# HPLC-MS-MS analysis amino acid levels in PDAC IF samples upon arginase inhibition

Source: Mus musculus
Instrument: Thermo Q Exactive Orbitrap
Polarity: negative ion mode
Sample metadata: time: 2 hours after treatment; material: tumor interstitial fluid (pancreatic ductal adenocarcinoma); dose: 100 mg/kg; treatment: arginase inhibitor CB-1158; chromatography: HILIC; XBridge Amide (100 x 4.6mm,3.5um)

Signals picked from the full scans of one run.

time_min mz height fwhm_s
0.09 119.0350 3.5e6 8
0.09 61.0180 2.0e6 11
0.13 61.9883 2.6e6 11
0.13 146.9661 1.4e6 12
0.16 89.0247 3.2e6 9
0.21 65.0145 3.4e6 6
0.23 60.0172 2.3e6 6
0.31 88.0407 1.1e6 14
0.33 89.0247 3.4e6 24
0.33 60.0172 2.5e6 11
0.38 123.9022 1.1e6 37
0.46 134.8948 3.7e6 30
0.46 119.0350 3.6e6 26
0.46 60.0171 2.6e6 24
0.49 65.0145 3.4e6 14
0.49 116.9287 1.0e6 143
0.56 89.0247 3.3e6 9
0.67 65.0145 3.6e6 9
0.67 128.0355 1.3e6 63
0.77 119.0350 3.8e6 52
0.77 89.0247 3.3e6 9
0.79 61.0180 2.2e6 34
0.85 65.0145 3.6e6 11
0.85 89.0247 3.2e6 21
0.87 88.0407 1.0e6 17
0.87 61.9883 9.9e5 32
0.90 134.8948 3.5e6 26
1.05 65.0145 3.8e6 20
1.18 89.0247 3.1e6 17
1.18 60.0171 2.6e6 8
1.18 88.0407 1.1e6 20
1.25 134.8948 3.2e6 15
1.36 61.0180 2.0e6 11
1.46 65.0145 3.4e6 28
1.48 89.0247 3.1e6 9
1.48 60.0171 2.6e6 8
1.48 88.0407 1.1e6 6
1.51 134.8948 3.0e6 19
1.54 119.0350 3.7e6 29
1.54 155.0019 1.3e6 29
1.56 89.0247 3.2e6 5
1.61 65.0145 3.2e6 6
1.64 61.0181 2.0e6 11
1.66 89.0247 3.1e6 11
1.69 61.0180 2.1e6 22
1.74 61.9883 1.1e6 38
1.74 88.0406 9.9e5 8
1.79 134.8948 2.7e6 11
1.79 128.0355 1.3e6 29
1.89 156.9910 6.5e6 112
1.92 61.0180 2.0e6 17
1.95 134.8948 2.7e6 6
1.95 60.0171 2.5e6 40
2.00 60.0172 2.4e6 6
2.02 89.0247 3.1e6 9
2.05 65.0145 3.5e6 32
2.05 61.0181 2.1e6 8
2.07 60.0171 2.6e6 8
2.10 134.8948 3.0e6 15
2.15 89.0247 3.1e6 22
2.20 60.0171 2.5e6 5
2.33 134.8948 3.2e6 14
2.33 88.0407 1.1e6 17
2.38 60.0172 2.5e6 8
2.43 65.0145 3.3e6 9
2.43 60.0171 2.5e6 11
2.59 89.0247 3.0e6 6
2.59 88.0407 1.0e6 9
2.61 61.0180 2.1e6 14
2.64 65.0145 3.5e6 22
2.64 155.0019 1.3e6 51
2.66 208.9347 1.0e6 167
2.69 89.0247 3.0e6 11
2.74 60.0171 2.4e6 6
2.84 60.0172 2.5e6 8
2.89 89.0247 3.0e6 20
2.89 88.0407 1.1e6 26
3.07 89.0247 2.9e6 39
3.13 250.1450 2.2e6 9
3.13 465.3049 2.1e6 8
3.13 105.9604 9.3e5 5
3.18 105.9605 1.4e6 7
3.18 395.2455 1.3e6 19
3.20 239.0598 3.9e6 13
3.20 293.1794 3.9e6 19
3.20 165.0410 3.2e6 15
3.20 313.0788 2.2e6 19
3.20 231.1755 1.7e6 19
3.20 155.0019 1.5e6 80
3.20 136.8919 1.5e6 191
3.20 337.2061 9.8e5 19
3.23 119.0350 3.9e6 84
3.27 134.8948 5.7e6 50
3.27 60.0171 4.7e6 6
3.27 65.0145 3.1e6 32
3.30 61.0180 2.6e6 9
3.32 60.0171 5.4e6 14
3.32 279.1638 1.1e6 20
3.34 311.1689 4.9e7 11
3.34 325.1847 3.3e7 13
